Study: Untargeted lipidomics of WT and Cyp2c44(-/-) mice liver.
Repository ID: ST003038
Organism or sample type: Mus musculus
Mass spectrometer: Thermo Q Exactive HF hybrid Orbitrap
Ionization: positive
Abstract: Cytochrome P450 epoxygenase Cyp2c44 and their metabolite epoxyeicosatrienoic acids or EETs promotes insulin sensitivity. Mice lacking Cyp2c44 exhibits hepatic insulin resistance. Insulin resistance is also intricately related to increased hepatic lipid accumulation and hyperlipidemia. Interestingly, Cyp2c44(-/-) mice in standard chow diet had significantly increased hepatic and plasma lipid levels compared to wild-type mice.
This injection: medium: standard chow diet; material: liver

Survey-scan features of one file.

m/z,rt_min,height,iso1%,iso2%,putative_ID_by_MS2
642.3923,6.21,1.9e7,40,19,
622.4143,6.21,1.4e7,-,-,
482.3237,6.24,4.8e7,25,5,
680.4873,6.24,1.8e7,40,10,
608.3921,6.26,2.9e7,34,7,
790.5239,6.27,1.4e7,44,-,
524.3701,6.32,2.2e9,29,6,
1047.7350,6.32,2.3e8,58,20,C52H109N2O14P2+
546.3518,6.34,5.4e8,28,5,C26H54NNaO7P+
562.3264,6.34,7.2e7,30,9,
816.5398,6.34,1.6e7,48,-,
828.5402,6.34,1.5e7,41,-,
550.3855,6.35,1.5e8,32,7,
572.3684,6.35,4.2e7,32,5,C28H56NO7P [M+Na]+
622.4085,6.35,2.9e7,37,8,C31H61NO9P [M]+
1073.7497,6.35,1.7e7,61,-,
504.3053,6.40,5.1e7,26,4,
510.3551,6.40,1.3e7,30,-,C25H53NO7P+
532.3362,6.40,1.2e7,26,-,C25H52NNaO7P+
963.6416,6.45,6.3e7,51,15,C46H97N2O14P2+
774.4929,6.45,4.2e7,45,12,
664.4555,6.45,3.5e7,39,7,C34H67NO9P+
379.2816,6.45,3.3e7,25,-,
878.5410,6.45,2.0e7,53,25,
870.5511,6.45,1.6e7,51,-,
678.4713,6.45,1.4e7,40,13,C35H69NO9P+
786.4932,6.45,1.3e7,44,15,
481.2475,6.45,1.2e7,28,-,
650.4039,6.45,1.2e7,33,-,C32H61NO10P+
482.3234,6.47,1.4e9,26,4,
476.2925,6.47,4.5e7,30,6,
459.2654,6.47,3.7e7,32,5,
357.2997,6.47,2.6e7,20,-,
374.3263,6.47,2.1e7,26,-,
496.3392,6.47,1.2e7,-,-,LPC 16:0; C24H50NO7P [M+H]+
854.5561,6.47,1.2e7,47,-,
508.3391,6.48,1.1e8,28,5,
580.3609,6.48,2.6e7,31,7,C28H55NO9P+
726.4717,6.48,1.9e7,37,9,
566.3452,6.48,1.5e7,28,-,C27H53NO9P+
348.3108,6.49,1.7e7,20,-,C19H42NO4+
298.2742,6.49,1.1e7,22,-,
331.2844,6.50,1.8e7,21,-,
674.4404,6.50,1.6e7,37,20,
694.4306,6.50,1.5e7,38,9,
353.2663,6.51,7.7e7,22,2,
650.4403,6.51,1.9e7,35,-,
902.5407,6.51,1.3e7,49,-,
269.2264,6.51,1.2e7,19,-,
704.4872,6.51,1.2e7,44,11,
538.3866,6.53,5.9e7,30,6,LPC 19:0; C27H56NO7P [M+H]+
830.5562,6.53,2.3e7,48,-,
498.4514,6.53,1.5e7,36,-,C30H60NO4+
450.3579,6.53,1.3e7,27,-,
461.2875,6.57,1.6e7,27,-,
379.2822,6.58,5.6e7,23,3,
510.3917,6.68,4.5e7,28,6,LPC O-18:0; C26H56NO6P [M+H]+
532.3738,6.68,3.3e7,30,5,LPC O-18:0; C26H56NO6P [M+Na]+
538.3864,6.71,2.0e8,30,6,LPC 19:0; C27H56NO7P [M+H]+
560.3690,6.71,1.6e8,29,6,
804.5407,6.71,8.7e7,46,13,
826.5226,6.71,2.5e7,45,-,
576.3427,6.71,1.4e7,29,-,
466.3292,6.73,2.3e7,27,-,C23H48NO6P [M+H]+
830.5566,6.75,6.0e7,50,15,
852.5388,6.75,2.3e7,48,-,
539.3493,6.76,2.5e7,31,-,
648.4423,6.76,2.3e7,40,10,
517.3671,6.76,1.2e7,30,-,C27H53N2O5S+
384.3112,6.78,1.7e7,23,-,C22H42NO4+
565.3653,6.79,2.3e7,34,-,
543.3826,6.81,2.1e7,34,5,C29H55N2O5S+
456.4047,6.83,6.7e7,30,5,CAR 20:0; C27H53NO4 [M+H]+
496.3397,6.83,2.6e7,28,5,LPE 19:0; C24H50NO7P [M+H]+
482.4203,6.83,2.1e7,33,-,
788.5096,6.86,3.6e7,47,13,
412.4151,6.88,4.9e7,29,5,C26H54NO2+
395.3885,6.88,2.5e7,31,-,C26H51O2+
806.5567,6.91,1.6e7,45,13,C42H81NO11P+
574.3851,6.91,1.5e7,34,-,C28H58NO7P [M+Na]+
870.5517,6.91,1.1e7,47,-,
648.4422,6.92,1.5e7,42,-,
482.4565,6.95,1.6e7,34,-,C30H60NO3+
284.2950,6.95,1.3e7,19,-,
426.3576,6.96,7.2e7,28,4,C25H48NO4+
391.3207,6.96,2.0e7,28,-,C25H43O3+
409.3313,6.96,1.1e7,30,-,C25H45O4+
431.3130,6.98,5.3e7,28,-,
447.2875,6.98,1.1e7,26,-,
442.3525,6.99,9.8e7,27,4,C25H48NO5+
790.5607,6.99,5.8e7,46,13,
447.3077,6.99,3.5e7,27,-,
812.5441,6.99,2.2e7,45,-,
425.3262,6.99,1.4e7,30,-,
455.3339,6.99,1.3e7,25,-,
838.5614,7.00,3.4e7,52,-,
846.5521,7.00,2.2e7,48,22,
450.3784,7.00,1.6e7,31,-,
816.5757,7.00,1.4e7,46,-,
310.3104,7.00,1.1e7,-,-,
850.5975,7.02,2.1e7,54,-,
830.5560,7.02,1.4e7,46,-,
574.3842,7.04,1.5e8,30,6,C28H58NNaO7P+
590.3582,7.04,1.5e7,30,9,
452.3730,7.04,1.4e7,28,-,
552.4017,7.05,1.2e9,32,6,LPC 20:0; C28H58NO7P [M+H]+
401.3411,7.05,1.7e8,31,5,
578.4178,7.05,6.9e7,32,6,LPC 22:1; C30H60NO7P [M+H]+
798.5659,7.05,3.3e7,49,11,C44H81NO9P+
782.5349,7.05,2.0e7,45,-,
510.3549,7.07,1.5e7,29,-,LPE 20:0; C25H52NO7P [M+H]+
902.5407,7.07,1.2e7,51,26,
788.5455,7.08,5.3e7,48,-,
464.3859,7.08,5.0e7,28,5,C25H55NO4P+
824.5819,7.08,2.2e7,48,-,
854.5565,7.09,2.3e7,51,-,
796.5136,7.09,2.0e7,51,-,
870.5509,7.09,1.8e7,53,-,
638.3384,7.09,1.3e7,35,-,
874.5822,7.09,1.1e7,50,-,
524.3708,7.09,1.1e7,31,-,LPC 18:0; C26H54NO7P [M+H]+
814.5610,7.10,3.2e7,50,-,
808.5501,7.10,1.6e7,51,14,
840.5759,7.10,1.4e7,42,28,
269.2265,7.12,1.4e8,22,2,
391.2843,7.12,7.3e7,26,4,
424.3421,7.12,7.0e7,27,-,C25H46NO4+
430.3525,7.12,1.7e7,25,-,C24H48NO5+
540.4983,7.13,1.2e7,37,-,C33H66NO4+
283.2058,7.13,1.1e7,24,-,C20H27O+
510.3553,7.16,2.1e7,29,5,LPE 20:0; C25H52NO7P [M+H]+
456.3681,7.16,1.1e7,29,-,
832.5720,7.19,4.2e7,49,15,
381.2976,7.20,7.0e7,23,3,
376.3424,7.22,1.1e7,23,-,C21H46NO4+
858.5299,7.24,1.1e7,53,-,C48H76NO10P [M+H]+
426.3578,7.27,3.3e7,28,4,C25H48NO4+
405.2999,7.27,1.2e7,27,-,
269.2264,7.31,6.1e7,22,2,
838.5612,7.31,1.6e7,52,-,
826.5973,7.32,3.6e7,51,14,
820.5510,7.32,1.5e7,51,-,
790.5610,7.34,5.0e7,47,14,
822.5659,7.37,3.1e7,51,-,C46H80NO9P [M+H]+
852.6131,7.37,2.7e7,53,16,
538.4226,7.37,1.6e7,32,6,
774.5656,7.38,5.4e7,48,13,
884.5454,7.39,2.1e8,55,18,
545.3975,7.39,3.1e7,34,5,C29H57N2O5S+
571.4138,7.39,1.9e7,33,6,
385.2733,7.40,3.2e7,28,4,C25H37O3+
672.4690,7.40,1.8e7,39,10,
814.5608,7.40,1.6e7,47,-,
867.5190,7.40,1.1e7,57,16,
772.5503,7.42,4.0e7,48,-,
484.4353,7.42,2.5e7,31,5,CAR 22:0; C29H57NO4 [M+H]+
656.4740,7.42,1.3e7,40,10,
818.5913,7.42,1.2e7,49,16,
798.5655,7.43,2.9e7,47,-,C44H81NO9P+
810.5660,7.43,2.0e7,49,14,
796.5503,7.43,1.4e7,49,-,
640.4792,7.45,2.5e7,38,9,
454.4614,7.46,4.5e7,32,5,C29H60NO2+
437.4349,7.46,1.4e7,31,-,C29H57O2+
551.4299,7.46,1.4e7,34,-,
407.3154,7.46,1.3e7,26,-,C25H43O4+
638.4638,7.47,1.9e7,41,-,
524.5030,7.48,1.7e7,36,6,C33H66NO3+
419.3153,7.51,1.8e8,28,4,
442.3344,7.51,1.5e8,29,3,
886.5606,7.51,2.6e7,56,16,
860.5453,7.51,1.9e7,50,17,C48H79NO10P+
568.4573,7.55,2.1e7,37,-,
776.2341,7.56,1.6e7,75,58,
772.5504,7.58,1.3e7,47,-,
836.5455,7.59,6.0e7,53,21,
580.4339,7.62,3.9e7,33,7,
612.1645,7.63,4.6e7,57,40,
624.4843,7.65,2.0e7,38,9,C36H66NO7+
826.5967,7.65,1.9e7,50,17,
852.6114,7.65,1.9e7,48,-,
802.5397,7.66,4.1e7,48,21,PC 38:8; C46H76NO8P [M+H]+
886.5604,7.66,1.2e7,55,-,C50H80NO10P [M+H]+
822.5658,7.67,1.4e8,53,23,C46H80NO9P [M+H]+
338.3416,7.67,1.1e8,24,3,C22H44NO+
643.4190,7.67,1.6e7,38,16,
492.4171,7.67,1.4e7,28,-,C27H59NO4P+
360.3234,7.67,1.4e7,22,-,
675.6770,7.67,1.4e7,47,-,C44H87N2O2+
666.5309,7.67,1.2e7,46,-,
752.5240,7.67,1.2e7,46,10,PC 34:5; C42H74NO8P [M+H]+
780.5188,7.68,2.3e7,47,29,
852.5555,7.69,1.3e8,54,17,PC 42:11; C50H78NO8P [M+H]+
798.5659,7.69,9.4e7,49,24,
455.3125,7.69,3.2e7,33,5,
854.6279,7.69,2.8e7,53,14,
848.5815,7.69,2.7e7,57,-,C48H82NO9P [M+H]+
850.5962,7.69,2.1e7,50,-,
866.5918,7.69,1.4e7,53,45,
776.5791,7.69,1.4e7,43,15,
